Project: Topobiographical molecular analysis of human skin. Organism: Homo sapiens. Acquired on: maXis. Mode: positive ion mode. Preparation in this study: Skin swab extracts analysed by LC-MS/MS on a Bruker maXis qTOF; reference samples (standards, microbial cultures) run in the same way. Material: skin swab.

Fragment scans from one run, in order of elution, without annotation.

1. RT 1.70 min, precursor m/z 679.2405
164.0804 2
241.0889 2
243.0996 2
306.2724 2
337.0050 2
337.1038 49
338.1053 11
339.1086 4
341.1572 2
344.1588 5
365.1346 100
366.1381 25
367.1460 6
529.7075 2
538.3171 2
603.5718 2
640.5590 2
647.5166 2

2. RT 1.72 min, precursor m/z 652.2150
200.1036 5
224.0941 5
271.0941 4
292.1292 4
331.9337 6
337.0460 5
337.1022 100
337.2760 4
338.1073 19
339.1187 11
341.1426 5
365.1302 7
396.0535 4
409.1919 4
419.0735 4
527.9841 6
541.1672 5
544.0524 4

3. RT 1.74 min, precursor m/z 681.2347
249.9231 4
272.0639 5
282.0007 4
297.1629 4
337.1061 45
338.1071 14
357.8934 4
364.1869 4
365.1339 100
366.1385 22
367.1472 4
427.1297 4
431.8391 6
536.1931 6
585.1063 5
594.0756 4
666.2990 5
677.3005 4

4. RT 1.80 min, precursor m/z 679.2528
106.0367 3
110.0998 3
160.9909 3
196.0383 4
247.0931 4
332.9706 4
335.1217 3
337.1021 38
338.1084 9
339.1105 5
364.1604 4
365.1337 100
366.1375 14
367.1473 5
387.1623 3
481.1853 3
516.0245 3
553.0114 4

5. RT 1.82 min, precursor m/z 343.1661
105.0334 46
106.0347 7
129.0668 5
135.0476 4
144.0557 5
151.0744 5
153.0100 4
163.0750 100
164.0806 13
165.0855 4
183.0982 4
199.0561 6
290.1178 5
298.1130 5
316.9057 5
327.1986 5
329.1723 4
341.1906 5

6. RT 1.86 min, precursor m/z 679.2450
164.0819 2
169.0711 3
186.0828 2
331.9880 3
337.1015 68
338.1102 15
339.1073 4
356.1128 2
365.1342 100
366.1383 37
448.3377 2
460.0230 2
462.0678 2
506.8210 3
518.2668 2
549.0116 2
588.2217 3
661.2075 2

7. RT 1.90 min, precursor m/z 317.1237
105.0334 23
106.0368 8
123.1221 8
139.0390 7
149.0599 100
150.0617 25
155.0704 8
171.0970 18
175.0666 8
182.0595 8
194.0614 8
197.0780 7
200.0138 8
231.0461 10
238.0857 8
283.0901 8
284.1751 8
298.1749 7

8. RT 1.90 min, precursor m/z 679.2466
102.0561 5
113.1032 5
120.0639 4
126.0535 5
197.0110 5
223.0246 4
337.1034 65
338.1083 17
346.1478 4
365.0578 10
365.1350 100
366.1394 22
367.0877 4
557.1005 4
559.6280 5
579.7998 5
619.6649 6
676.3285 4

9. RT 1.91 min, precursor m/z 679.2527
137.0558 2
189.0917 2
276.0761 2
295.1614 2
311.0544 2
337.1042 43
338.1039 15
339.1105 3
365.1353 100
366.1387 16
586.1552 2

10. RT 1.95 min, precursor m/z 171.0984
95.0487 11
95.0865 5
102.0822 5
109.1028 6
128.9855 5
129.9333 6
137.0302 7
137.9861 6
141.0541 27
144.9662 6
146.9839 5
147.0442 6
151.0343 10
151.0744 10
155.1076 9
158.0380 6
169.0502 46
171.0991 100

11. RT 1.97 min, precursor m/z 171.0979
101.0583 5
109.0276 4
109.0644 9
110.9735 6
111.0436 5
113.0249 6
123.0802 11
125.0582 6
126.0602 5
141.0535 21
141.0907 5
143.0291 4
144.9830 5
152.0794 5
155.1001 4
165.0906 4
169.0483 17
171.0978 100

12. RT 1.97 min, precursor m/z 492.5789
167.1114 10
175.1148 12
185.0790 14
240.1147 16
259.1115 11
308.8598 12
337.1041 12
375.2460 12
402.8484 11
422.2074 42
422.7084 17
423.2208 15
450.7206 16
486.5782 24
486.9067 16
489.2708 17
490.2794 12
492.5819 100

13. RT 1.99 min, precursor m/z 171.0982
88.0143 3
97.0282 4
107.0855 6
108.0216 3
111.0101 4
111.0405 4
120.0324 4
125.0951 4
126.0305 5
131.0029 4
136.0592 4
137.0582 4
141.0551 15
146.9936 4
155.1066 5
159.0293 4
169.0485 13
171.0984 100

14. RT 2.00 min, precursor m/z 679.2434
150.0635 4
163.0737 4
211.0287 5
241.1046 4
244.0463 4
337.1040 72
338.1050 19
339.1217 4
365.1344 100
366.1380 27
367.1406 9
387.1194 4
407.0613 5
536.2302 4
549.0819 4
605.2490 5
674.7164 4
676.3027 5

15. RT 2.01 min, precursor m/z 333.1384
105.0324 19
122.0367 5
123.0472 4
137.0592 11
139.9925 4
141.0885 4
149.0594 100
149.0885 6
150.0627 11
151.0401 5
167.0678 20
241.1016 5
303.1224 7
312.1791 6
315.1218 15
316.1284 6
331.2933 4
333.1386 4

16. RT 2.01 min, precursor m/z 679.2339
150.0635 4
189.0727 5
208.0932 4
268.1661 5
337.1030 70
338.1057 15
339.1114 6
365.1342 100
366.1383 36
367.1945 4
377.0777 5
420.1247 4
490.6694 4
509.1965 4
547.5412 5
560.9742 6
676.6339 6
676.9701 5

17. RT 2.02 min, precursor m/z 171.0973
90.9044 5
99.0439 6
109.0280 10
110.9735 5
111.0085 7
112.0758 5
123.0775 5
125.0602 9
126.0294 16
127.0779 5
128.0254 5
138.0421 5
141.0536 13
143.0576 6
151.9568 5
158.0505 6
169.0492 22
171.0992 100

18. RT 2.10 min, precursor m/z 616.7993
145.0600 8
201.0929 8
226.0750 6
229.0969 10
258.1138 6
267.1218 13
296.1219 6
298.1129 8
325.1293 6
337.0973 8
365.1268 8
414.2039 7
445.1525 6
480.9236 6
522.8937 6
548.5879 6
598.3038 7
616.8021 100

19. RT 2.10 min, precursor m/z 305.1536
94.0388 10
95.0448 5
99.0478 7
101.9376 7
115.0524 6
122.0355 13
131.0893 6
137.0592 100
138.0622 10
149.0568 5
152.0592 9
153.0690 5
181.0659 7
185.0807 6
258.1777 7
258.9930 6
299.0302 6
305.1572 47

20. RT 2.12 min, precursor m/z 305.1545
94.0408 4
113.0622 3
122.0349 10
137.0597 100
138.0618 17
143.1194 4
152.0598 5
168.0800 4
171.0416 6
175.0771 5
181.0627 5
193.0628 5
216.9791 5
241.0878 4
273.1097 11
285.2774 5
303.0835 4
305.1566 61

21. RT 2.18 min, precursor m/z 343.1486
98.9795 6
105.0328 51
106.0360 12
119.0488 5
127.1138 4
132.1020 5
133.0890 4
139.0367 4
163.0407 5
163.0746 100
164.0775 9
181.0495 8
182.9799 5
255.0949 5
279.1038 6
313.1232 5
326.0957 5
327.2011 10

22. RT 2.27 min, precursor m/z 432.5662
127.0368 56
151.0368 52
236.0991 52
247.1152 52
247.1464 60
253.1061 56
257.1406 79
273.1342 52
297.1220 52
302.1354 92
304.0709 54
361.2112 60
364.0507 54
375.1537 62
381.6897 62
387.1900 87
426.8914 56
430.1494 100

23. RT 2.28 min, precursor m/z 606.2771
143.1171 17
181.0514 11
267.1524 15
293.1497 11
309.1849 10
325.1579 12
337.1005 25
351.1636 11
365.1380 33
366.1383 19
505.2127 15
547.7534 13
561.7584 30
562.2492 15
576.3022 10
597.7770 14
603.6410 11
606.2821 100

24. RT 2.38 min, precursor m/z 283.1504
103.0749 8
107.0875 8
129.0690 8
153.0592 10
162.1027 9
163.1498 8
173.1620 9
177.0926 8
187.1666 8
204.0690 10
209.1158 8
211.0909 12
243.0689 8
265.1404 27
266.1407 13
281.0967 10
281.1339 28
283.1496 100

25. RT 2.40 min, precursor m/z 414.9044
89.0563 5
148.0594 9
163.0697 4
170.0628 4
186.1224 7
234.0902 4
236.1693 4
237.1603 5
282.1779 6
297.1105 5
313.1146 4
334.1472 4
370.0344 4
372.0871 4
402.2024 4
408.9005 8
413.2001 5
414.9051 100

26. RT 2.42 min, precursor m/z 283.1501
97.0282 7
97.0634 8
127.0734 8
139.1094 8
147.0756 7
149.0957 9
169.0790 7
172.0624 8
172.9894 8
204.0434 7
218.0992 9
219.0810 8
224.1300 8
232.0565 7
265.1409 18
269.0820 8
281.1349 33
283.1512 100

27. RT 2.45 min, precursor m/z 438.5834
100.0744 17
129.1000 25
143.1162 100
144.1224 17
171.1120 71
187.0685 17
207.0760 17
211.0891 18
214.1315 17
247.1273 18
305.1071 43
307.1777 17
356.2478 17
356.7358 17
377.9386 17
395.7172 17
432.9385 18
436.9023 20

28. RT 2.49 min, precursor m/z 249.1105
139.0768 7
144.0566 10
158.0687 10
159.0795 10
160.0488 14
161.0968 12
184.0706 8
187.0738 7
195.1069 8
201.1303 8
204.0793 11
213.1074 13
215.1329 7
221.1145 14
231.1000 12
233.1198 7
247.1310 8
249.1117 100

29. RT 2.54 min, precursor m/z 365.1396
105.0298 3
121.1053 2
145.1027 2
149.0229 2
165.0892 2
186.1236 2
201.1175 2
219.0957 2
223.0983 2
234.1232 12
235.0797 3
243.0982 2
248.0879 2
255.0344 2
283.0902 2
313.0879 2
363.1803 3
365.1356 100

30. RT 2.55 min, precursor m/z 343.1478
93.0685 7
105.0334 93
106.0341 11
136.0127 7
137.0209 7
163.0748 100
164.0791 37
165.0829 12
167.0697 7
181.0524 16
189.0944 7
193.0499 10
199.0056 8
245.1966 7
254.0670 8
283.0748 8
341.0900 8
341.1968 8
